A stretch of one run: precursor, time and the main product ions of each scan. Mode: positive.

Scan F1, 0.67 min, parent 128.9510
strong (>30%): 87.9934 101.0252 106.0040
medium (5-30%): 68.9819 69.9337 69.9828 83.0145 86.9925 105.0031 119.0359 124.0147
weak (<5%): 55.9343 59.9985 70.9416 78.0090 82.0136 84.0807 88.9524 100.0242 114.9708 118.0351 123.0137

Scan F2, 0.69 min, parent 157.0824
strong (>30%): 53.9389 74.9373 92.9479
medium (5-30%): 57.9347 58.0650 69.9338 70.9416 88.9522 115.9640
weak (<5%): 56.9647 72.0806 87.9444 97.9533 98.9612 100.0605 105.9550 110.9590 116.9719 118.0712 126.9554 127.0717 129.0872

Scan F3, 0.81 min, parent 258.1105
strong (>30%): 104.1068
medium (5-30%): 60.0807 86.0962 124.9998 184.0737
weak (<5%): 71.0730 98.9839

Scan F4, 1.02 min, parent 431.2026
strong (>30%): 116.0713 137.0606
medium (5-30%): 154.0875
weak (<5%): 92.8666 104.9114 194.1657 264.8088

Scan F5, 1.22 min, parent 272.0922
strong (>30%): 123.0447
medium (5-30%): 147.0452 150.0561 162.0561 180.0819 190.0876 208.0774 226.0883 236.0728 254.0832
weak (<5%): 95.0495 124.0402 126.0556 132.0452 134.0607 138.0558 149.0485 163.0640 181.0656 198.0913 209.0602 257.0706

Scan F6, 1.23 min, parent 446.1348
strong (>30%): 297.0878
medium (5-30%): 268.0611 269.0932 280.0615
weak (<5%): 224.0712 226.0508 240.0661 251.0826 252.0662 269.0671 279.0776 282.0650

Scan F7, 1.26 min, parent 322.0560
strong (>30%): 148.0393 175.0266 176.0344
medium (5-30%): 164.0347 192.0294 210.0402 214.0500 242.0462
weak (<5%): 85.0280

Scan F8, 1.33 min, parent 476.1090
strong (>30%): 271.0720 283.0723 299.0671 448.1149 476.1095
medium (5-30%): 176.0343 237.0658 273.0877 284.0799 327.0622 432.1194 448.1784
weak (<5%): 94.8856 241.2559 398.1228

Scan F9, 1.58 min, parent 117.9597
strong (>30%): 58.0650 59.0728
medium (5-30%): 76.9328
weak (<5%): 59.9301 94.9434

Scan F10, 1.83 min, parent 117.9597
strong (>30%): 58.0649 59.0728
medium (5-30%): 76.9328
weak (<5%): 57.9346 59.9301 94.9433

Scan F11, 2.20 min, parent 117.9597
strong (>30%): 58.0654 59.0732
medium (5-30%): 76.9333
weak (<5%): 59.9305 94.9440

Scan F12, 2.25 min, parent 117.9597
strong (>30%): 58.0651 59.0729
medium (5-30%): 76.9329
weak (<5%): 59.9302 94.9435

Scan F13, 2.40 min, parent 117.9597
strong (>30%): 58.0654 59.0732
medium (5-30%): 76.9333
weak (<5%): 59.9305 94.9440

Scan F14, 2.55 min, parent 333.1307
strong (>30%): 126.0669 151.0624 245.1057 291.1117
medium (5-30%): 81.0449 150.0555 152.0717 176.0710 203.0818 246.0892 263.1160 270.1015 273.1008 291.1436 316.1076
weak (<5%): 62.0322 163.1630 165.0326 219.1270 228.0776

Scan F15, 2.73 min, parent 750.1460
strong (>30%): 530.0975 558.0928
medium (5-30%): 176.0343 323.0662 428.0890 559.1010 575.1180 601.0987 750.1425
weak (<5%): 293.1946 440.0896 502.0994 505.0888 532.0804 557.9901 558.1924 561.0811 573.1093 585.0841 602.1060 698.4390 707.1367

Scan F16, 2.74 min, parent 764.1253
strong (>30%): 176.0343 438.0730 484.0781 561.1048 589.1005
medium (5-30%): 425.0644 426.0740 453.0589 456.0870 528.0856 533.1073 543.0976 544.0827 558.0955 559.1021 571.0866 662.1221 674.1187 690.1263 718.1198
weak (<5%): 206.2024 286.9910

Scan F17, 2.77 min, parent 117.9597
strong (>30%): 58.0650 59.0728
medium (5-30%): 76.9329
weak (<5%): 59.9301 94.9434

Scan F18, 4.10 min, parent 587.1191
strong (>30%): 176.0344 385.0831 410.0785 412.0936 413.0779 438.0733 559.1273
medium (5-30%): 92.0509 183.8846 357.0835 382.0912 395.0667 434.0745 465.0973 531.1349 541.1182 569.1147 587.1191

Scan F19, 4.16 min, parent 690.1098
strong (>30%): 400.9948 503.0261
medium (5-30%): 370.9846 382.9851 386.9787 412.9944 419.0041 424.9949 425.9990 428.9900 443.0042 455.0049 467.0040 485.0150
weak (<5%): 358.9828 399.9839 431.0004 436.9942 441.9994 453.9959 469.0219 521.0363

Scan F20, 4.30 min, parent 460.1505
strong (>30%): 265.0631 311.0695
medium (5-30%): 69.0685 89.0600 204.0320 296.0572 320.0176 359.1190 387.1245
weak (<5%): 104.0878

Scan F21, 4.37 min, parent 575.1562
strong (>30%): 440.0868 441.0946 575.1553
medium (5-30%): 279.0761 293.0917 295.0703 411.1219 412.0940 424.0920 426.1081 427.1133 442.1040 443.1108 450.1066 529.1464 547.1552 557.1453 558.1484
weak (<5%): 398.1115 400.1305 422.0724 440.0168

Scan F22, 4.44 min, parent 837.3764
strong (>30%): 136.0756 315.1335
medium (5-30%): 122.9455 162.0549 193.0969 202.1227 221.0925 225.1924 249.0878 273.0878 289.1543 290.1141 297.1260 306.1113 327.1349 362.1722 388.1497 433.7498 636.1282 775.2500

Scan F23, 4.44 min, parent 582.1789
strong (>30%): 313.0708 314.0746 315.0767 316.0797 398.0960 399.0984 400.1012 416.1069 417.1087 418.1116 435.1198 436.1222
medium (5-30%): 284.0644 285.0670 286.0691 338.0742 340.0797 368.0848 369.0875 370.0900 382.0898 434.1176

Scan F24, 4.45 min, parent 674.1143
strong (>30%): 385.0004 487.0318
medium (5-30%): 354.9891 366.9905 370.9846 403.0100 409.0009 427.0103 439.0098 469.0202 505.0426
weak (<5%): 342.9886 383.9914 396.9991 410.0051 412.9947 415.0098 423.0146 426.0018 451.0114 457.0206 523.0508

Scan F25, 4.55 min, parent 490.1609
strong (>30%): 256.0842 269.0921 416.1244
medium (5-30%): 162.0546 188.0341 190.0496 228.0881 229.0977 253.0605 255.0764 268.0845 295.0714 311.0643 371.1023 399.0971 445.1365
weak (<5%): 164.0696 239.0816 267.0756 341.0924 381.0858 398.1120

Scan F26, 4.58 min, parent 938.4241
strong (>30%): 132.0664 136.0766 189.0883 315.1365
medium (5-30%): 115.0507 162.0561 193.0977 219.0784 247.0733 249.0889 273.0897 297.1258 298.1100 325.1199 332.1635 334.1768 335.1358 360.1570 388.1532 445.1798 473.2426 502.1959

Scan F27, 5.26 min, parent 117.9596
strong (>30%): 58.0650 59.0728
weak (<5%): 59.9301 76.9328 94.9434

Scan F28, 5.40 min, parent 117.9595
strong (>30%): 58.0650 59.0728
weak (<5%): 59.9301 76.9327

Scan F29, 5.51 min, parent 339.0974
strong (>30%): 96.0449 122.0243 124.0764 148.0404 209.0726 237.0679 238.0517 255.0787 265.0631 269.0583 283.0737 293.0586 297.0897
medium (5-30%): 210.0566 221.0725 227.0834 233.0342 238.0761 241.0628 254.0706 268.0505 282.0662

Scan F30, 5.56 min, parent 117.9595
strong (>30%): 58.0650 59.0728
weak (<5%): 59.9300 76.9328

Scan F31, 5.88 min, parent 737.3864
strong (>30%): 86.0976 146.0623 182.0843 217.1374 243.1171 259.1486 356.2027
medium (5-30%): 98.0614 118.0668 120.0825 125.0728 136.0779 165.0576 183.1522 201.1266 211.1479 231.1535 269.1180 282.1177 312.2129 338.1915 369.1514

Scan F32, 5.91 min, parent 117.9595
strong (>30%): 58.0654 59.0732
weak (<5%): 59.9304 76.9333 94.9440

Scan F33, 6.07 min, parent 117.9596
strong (>30%): 58.0654 59.0732
weak (<5%): 59.9305 76.9333 94.9440

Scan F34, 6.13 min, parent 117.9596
strong (>30%): 58.0654 59.0732
weak (<5%): 76.9333

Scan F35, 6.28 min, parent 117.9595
strong (>30%): 58.0650 59.0728
weak (<5%): 76.9328

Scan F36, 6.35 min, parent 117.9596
strong (>30%): 58.0650 59.0728
weak (<5%): 59.9300 76.9328

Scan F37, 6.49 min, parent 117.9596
strong (>30%): 58.0650 59.0728
weak (<5%): 76.9328

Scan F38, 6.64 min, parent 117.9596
strong (>30%): 58.0650 59.0728
weak (<5%): 76.9328

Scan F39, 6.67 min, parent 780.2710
strong (>30%): 97.0280 331.0810 343.0807 399.1071 427.1029
medium (5-30%): 313.1057 361.0911 381.0968 409.0907 445.1129
weak (<5%): 126.0975 136.1346 144.9033 184.0730 269.0948 299.0923 317.1033 329.0648 381.4495 399.1541 427.1612 431.2307

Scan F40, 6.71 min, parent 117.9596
strong (>30%): 58.0650 59.0728
weak (<5%): 59.9300 76.9328

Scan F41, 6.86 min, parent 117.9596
strong (>30%): 58.0649 59.0727
weak (<5%): 76.9327 94.9432

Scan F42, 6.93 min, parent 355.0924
strong (>30%): 253.0607
medium (5-30%): 135.0438 225.0659 237.0662 254.0687 265.0610 281.0561 282.0397 309.0511
weak (<5%): 149.0590 161.0587 167.0696 171.0803 197.0720 202.0994 209.0715 213.9716 238.0510 255.0752 263.0433

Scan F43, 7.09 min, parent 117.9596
strong (>30%): 58.0653 59.0732
weak (<5%): 76.9333

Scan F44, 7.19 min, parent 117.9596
strong (>30%): 58.0653 59.0732
weak (<5%): 59.9305 76.9333

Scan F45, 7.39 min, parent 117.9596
strong (>30%): 58.0650 59.0728
weak (<5%): 76.9328

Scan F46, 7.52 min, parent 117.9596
strong (>30%): 58.0649 59.0728
weak (<5%): 76.9328

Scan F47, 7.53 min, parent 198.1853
strong (>30%): 53.9389 74.9373
medium (5-30%): 55.0542 70.9415 88.9521 92.9478 94.9652 105.9550 112.9757 115.9639 126.9552 133.9501
weak (<5%): 69.0697 69.9334 71.9495 82.0667 86.9730 87.9441 99.9895

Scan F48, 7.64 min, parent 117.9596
strong (>30%): 58.0650 59.0728
weak (<5%): 59.9301 76.9327

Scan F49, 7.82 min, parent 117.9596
strong (>30%): 58.0650 59.0728
weak (<5%): 59.9301 76.9328 95.0489

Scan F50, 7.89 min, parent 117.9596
strong (>30%): 58.0650 59.0728
weak (<5%): 59.9301 76.9328

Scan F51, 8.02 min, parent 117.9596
strong (>30%): 58.0653 59.0731
weak (<5%): 76.9332

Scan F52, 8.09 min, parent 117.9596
strong (>30%): 58.0650 59.0728
weak (<5%): 76.9327

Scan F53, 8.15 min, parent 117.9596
strong (>30%): 58.0654 59.0732
weak (<5%): 59.9305 76.9333

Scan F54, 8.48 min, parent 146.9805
strong (>30%): 64.9275
medium (5-30%): 79.0546 105.9544 123.9652
weak (<5%): 77.0392 78.9973 83.0686 91.0547 95.0496 101.0793 124.0151 132.0684

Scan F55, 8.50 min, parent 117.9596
strong (>30%): 58.0649 59.0728
weak (<5%): 76.9327

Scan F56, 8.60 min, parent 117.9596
strong (>30%): 58.0650 59.0728
weak (<5%): 76.9328 95.0490

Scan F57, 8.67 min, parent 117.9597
strong (>30%): 58.0650 59.0728
weak (<5%): 59.9301 76.9327

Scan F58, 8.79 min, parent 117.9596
strong (>30%): 58.0650 59.0728
weak (<5%): 59.9300 76.9328 94.9432

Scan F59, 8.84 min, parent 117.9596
strong (>30%): 58.0650 59.0728
weak (<5%): 59.9301 76.9329

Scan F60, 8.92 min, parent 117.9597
strong (>30%): 58.0650 59.0728
weak (<5%): 59.9301 76.9329 95.0490

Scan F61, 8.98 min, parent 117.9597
strong (>30%): 58.0650 59.0728
weak (<5%): 59.9301 76.9328 94.9435

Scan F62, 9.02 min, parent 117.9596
strong (>30%): 58.0654 59.0732
weak (<5%): 59.9305 76.9333

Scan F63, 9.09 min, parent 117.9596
strong (>30%): 58.0650 59.0728
weak (<5%): 76.9328 94.9433 95.0490

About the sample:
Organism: Piper
Mass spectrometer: Orbitrap ID-X
Preparation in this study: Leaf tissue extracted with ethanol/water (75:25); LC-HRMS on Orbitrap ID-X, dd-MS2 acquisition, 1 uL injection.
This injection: material: leaf; extract: ethanol/water 75:25; method: LC-HRMS Orbitrap ID-X, dd-MS2, 1 uL injection
Title: Piper Plants LC-HRMS Screening
Keywords: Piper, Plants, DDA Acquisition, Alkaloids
